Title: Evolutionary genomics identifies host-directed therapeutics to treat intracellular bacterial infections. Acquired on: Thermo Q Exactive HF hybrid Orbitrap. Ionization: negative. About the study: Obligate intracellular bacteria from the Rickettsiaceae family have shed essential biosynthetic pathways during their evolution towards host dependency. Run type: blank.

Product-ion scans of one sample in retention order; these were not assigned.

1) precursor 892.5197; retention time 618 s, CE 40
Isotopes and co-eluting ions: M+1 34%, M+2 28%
64.1837 87
72.1915 80
87.3636 90
131.7526 92
197.3417 100
212.8656 93
327.4490 82
377.4373 78
526.3173 87

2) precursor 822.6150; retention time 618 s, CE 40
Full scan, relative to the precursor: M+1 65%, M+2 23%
61.9277 6
61.9871 100
62.9401 6
84.9467 6
117.9114 6
174.2182 6
301.7978 11
336.8714 7
473.3018 6
537.7787 6
584.7849 6

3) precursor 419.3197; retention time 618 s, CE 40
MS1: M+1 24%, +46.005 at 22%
51.1801 44
59.0126 100
67.8441 43
71.4755 52
112.4655 47
167.3882 51
301.7963 81

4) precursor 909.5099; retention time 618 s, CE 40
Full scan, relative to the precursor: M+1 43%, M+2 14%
301.8025 94
459.1607 78
599.2457 100
777.3986 78

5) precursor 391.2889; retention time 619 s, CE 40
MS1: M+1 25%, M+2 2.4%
59.0125 100
301.7815 2

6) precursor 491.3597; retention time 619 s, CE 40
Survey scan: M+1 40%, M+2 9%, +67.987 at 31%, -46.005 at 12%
187.7574 44
289.6377 47
301.7730 55
301.8085 100

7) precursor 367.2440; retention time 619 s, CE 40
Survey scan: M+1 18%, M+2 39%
91.0813 63
179.8633 56
260.1947 57
301.7837 100

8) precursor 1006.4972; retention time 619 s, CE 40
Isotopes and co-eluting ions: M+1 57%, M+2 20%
99.9244 10
115.9197 100
158.9746 16
301.7820 19
499.2072 9
537.8990 9
546.8495 11
682.9196 11
924.6968 11

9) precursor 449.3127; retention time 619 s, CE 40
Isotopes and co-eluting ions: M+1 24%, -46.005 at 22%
59.0129 60
77.9425 68
137.0410 68
301.7959 100

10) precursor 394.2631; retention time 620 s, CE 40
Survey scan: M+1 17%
59.0126 28
61.9871 100
110.1425 13
301.8048 17
341.3074 14

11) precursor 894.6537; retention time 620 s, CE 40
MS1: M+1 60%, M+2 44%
75.9848 72
105.0149 89
123.0419 81
153.8389 92
211.0423 79
211.8874 97
282.9921 82
301.8061 100
311.9212 80
386.1388 82
419.2875 85
775.6104 81

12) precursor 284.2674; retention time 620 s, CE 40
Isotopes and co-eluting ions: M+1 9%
53.9710 5
59.0654 5
191.7952 5
284.2674 100

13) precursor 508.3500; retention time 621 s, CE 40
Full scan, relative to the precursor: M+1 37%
55.1283 16
61.9871 100
78.7822 18
101.2243 13
163.9398 18
180.6746 16
241.3926 17
320.8893 18

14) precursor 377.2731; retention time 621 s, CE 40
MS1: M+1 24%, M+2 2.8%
57.9813 64
79.0640 65
144.8351 59
301.7763 100
301.8085 81

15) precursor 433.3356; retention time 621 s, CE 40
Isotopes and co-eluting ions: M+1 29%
59.0127 100
61.9873 21
121.9515 17
189.0592 21
301.7752 25
301.8081 17

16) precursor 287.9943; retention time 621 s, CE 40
59.0125 100
227.9734 9
244.8311 5
253.1667 5

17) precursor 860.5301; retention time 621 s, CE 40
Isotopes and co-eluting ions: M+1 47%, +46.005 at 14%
80.9872 26
90.8689 26
284.0911 30
365.0700 29
535.5475 100
628.9236 33

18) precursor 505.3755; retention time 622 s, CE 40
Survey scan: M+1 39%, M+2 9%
59.0125 100
61.9866 4
180.8876 4
301.8066 5
324.2607 4
435.4990 5
445.3521 6

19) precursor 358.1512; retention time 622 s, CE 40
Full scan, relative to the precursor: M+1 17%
57.0271 24
59.0095 26
59.0127 100
166.0329 26
184.0425 43
298.1284 43
301.7827 43
341.3170 32

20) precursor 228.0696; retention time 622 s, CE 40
53.9121 9
61.9868 9
92.0495 22
141.0010 37
156.0114 87
161.0036 10
194.1054 8
209.9836 9
228.0699 100

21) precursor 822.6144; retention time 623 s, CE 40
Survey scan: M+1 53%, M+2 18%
61.9871 100
180.9425 6
213.1581 7
216.2678 7
249.9306 6
270.7254 5
301.7819 12
550.9454 8

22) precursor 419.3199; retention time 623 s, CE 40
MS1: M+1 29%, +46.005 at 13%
59.0128 100
63.0533 24
301.8018 40
346.8342 30
375.2547 31

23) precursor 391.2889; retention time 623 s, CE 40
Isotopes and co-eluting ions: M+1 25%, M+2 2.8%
59.0126 100
301.8004 2

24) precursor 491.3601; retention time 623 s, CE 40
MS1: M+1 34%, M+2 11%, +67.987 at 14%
61.9873 71
83.0025 87
199.9859 73
235.7804 73
269.7995 72
275.0659 77
291.7974 74
301.8058 100

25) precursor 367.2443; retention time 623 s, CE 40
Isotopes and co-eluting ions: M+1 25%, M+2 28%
101.0358 44
129.0074 38
197.9854 38
252.7878 43
301.7863 100

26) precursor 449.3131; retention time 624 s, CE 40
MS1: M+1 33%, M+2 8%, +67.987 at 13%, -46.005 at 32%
53.1162 100
58.3999 95
66.4730 83
78.2977 77
95.0134 94
201.3840 94
222.3184 88

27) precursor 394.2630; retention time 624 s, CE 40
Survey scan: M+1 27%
59.0126 30
61.9871 100
70.8923 13
189.8830 13
237.0725 12
312.1704 18

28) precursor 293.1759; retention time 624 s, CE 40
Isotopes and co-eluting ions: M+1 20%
79.9564 7
96.9590 32
99.0071 4
136.0885 20
147.0373 4
177.0921 7
192.1150 13
193.1591 48
205.1226 8
220.1464 50
221.1545 100
221.1768 8
236.1050 65
249.1866 12
274.8818 7
293.1780 55

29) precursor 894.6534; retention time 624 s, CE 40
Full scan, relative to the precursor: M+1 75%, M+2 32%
87.8680 69
301.7769 89
308.0758 100
491.4453 73

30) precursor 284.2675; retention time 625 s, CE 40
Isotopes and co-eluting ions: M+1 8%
57.9516 6
61.9873 7
280.0940 5
284.2672 100
